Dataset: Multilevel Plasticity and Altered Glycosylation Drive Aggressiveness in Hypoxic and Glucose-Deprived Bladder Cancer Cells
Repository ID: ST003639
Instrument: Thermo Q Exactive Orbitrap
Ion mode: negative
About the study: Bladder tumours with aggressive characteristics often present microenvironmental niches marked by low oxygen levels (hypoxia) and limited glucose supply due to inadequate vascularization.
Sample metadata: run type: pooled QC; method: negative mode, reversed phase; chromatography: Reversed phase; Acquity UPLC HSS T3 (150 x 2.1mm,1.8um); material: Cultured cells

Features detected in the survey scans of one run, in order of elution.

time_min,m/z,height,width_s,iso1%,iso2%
17.11,305.9106,5.3e4,11,-,-
17.13,322.8525,6.4e4,15,-,-
17.16,178.9046,7.3e4,61,-,-
17.16,207.9228,6.7e4,11,-,-
17.16,252.9042,5.4e4,8,-,-
17.16,324.8799,5.3e4,8,-,-
17.18,445.8137,5.8e4,17,-,-
17.18,469.7991,5.0e4,9,-,-
17.20,218.9639,6.7e4,25,-,-
17.20,115.0756,6.3e4,24,-,-
17.20,264.9641,5.7e4,11,-,-
17.22,179.0026,9.1e4,12,-,-
17.22,365.8853,6.8e4,17,-,-
17.22,207.9412,6.1e4,9,-,-
17.24,242.9175,6.3e4,7,-,-
17.29,190.8584,6.2e4,16,-,-
17.31,182.9667,7.4e4,34,-,-
17.31,435.8218,6.5e4,49,-,-
17.31,165.9022,6.2e4,25,-,-
17.33,280.8797,6.5e4,26,-,-
17.33,288.8072,5.2e4,8,-,-
17.33,145.0501,5.1e4,13,-,-
17.35,176.9790,7.2e4,62,-,-
17.35,183.8770,5.1e4,9,-,-
17.38,255.8229,6.5e4,20,-,-
17.38,118.9655,6.3e4,37,-,-
17.38,121.9060,6.0e4,19,-,-
17.40,454.8054,5.9e4,7,-,-
17.40,277.9161,5.0e4,8,-,-
17.42,324.8800,5.7e4,20,-,-
17.44,150.9773,6.3e4,15,-,-
17.44,541.7123,6.2e4,16,-,-
17.46,242.9085,5.9e4,22,-,-
17.49,148.9839,7.4e4,8,-,-
17.49,161.9328,6.2e4,37,-,-
17.49,336.8936,5.7e4,12,-,-
17.49,278.8649,5.5e4,8,-,-
17.51,178.9121,8.2e4,30,-,-
17.53,207.9413,6.0e4,9,-,-
17.53,208.9612,5.1e4,7,-,-
17.55,150.9886,7.5e4,19,-,-
17.55,316.8720,6.9e4,45,-,-
17.57,208.0983,6.5e4,21,-,-
17.57,296.8407,6.5e4,12,-,-
17.57,243.9039,5.4e4,8,-,-
17.60,357.8081,5.8e4,11,-,-
17.62,436.8183,5.8e4,8,-,-
17.62,318.7995,5.4e4,11,-,-
17.62,104.9199,5.0e4,13,-,-
17.64,142.8753,6.5e4,44,-,-
17.64,316.8267,5.7e4,21,-,-
17.66,242.9171,6.8e4,12,-,-
17.66,288.8074,5.5e4,16,-,-
17.68,242.8769,6.5e4,45,-,-
17.68,414.7566,6.3e4,9,-,-
17.71,99.0078,5.5e4,20,-,-
17.73,289.8546,6.6e4,8,-,-
17.75,78.9580,6.4e4,13,-,-
17.75,245.8601,6.0e4,16,-,-
17.75,283.8525,5.1e4,13,-,-
17.77,176.8578,5.6e4,24,-,-
17.79,152.0348,5.9e4,33,-,-
17.79,115.9199,5.8e4,8,-,-
17.82,368.8451,6.7e4,21,-,-
17.82,435.8214,5.5e4,9,-,-
17.86,311.8708,6.1e4,7,-,-
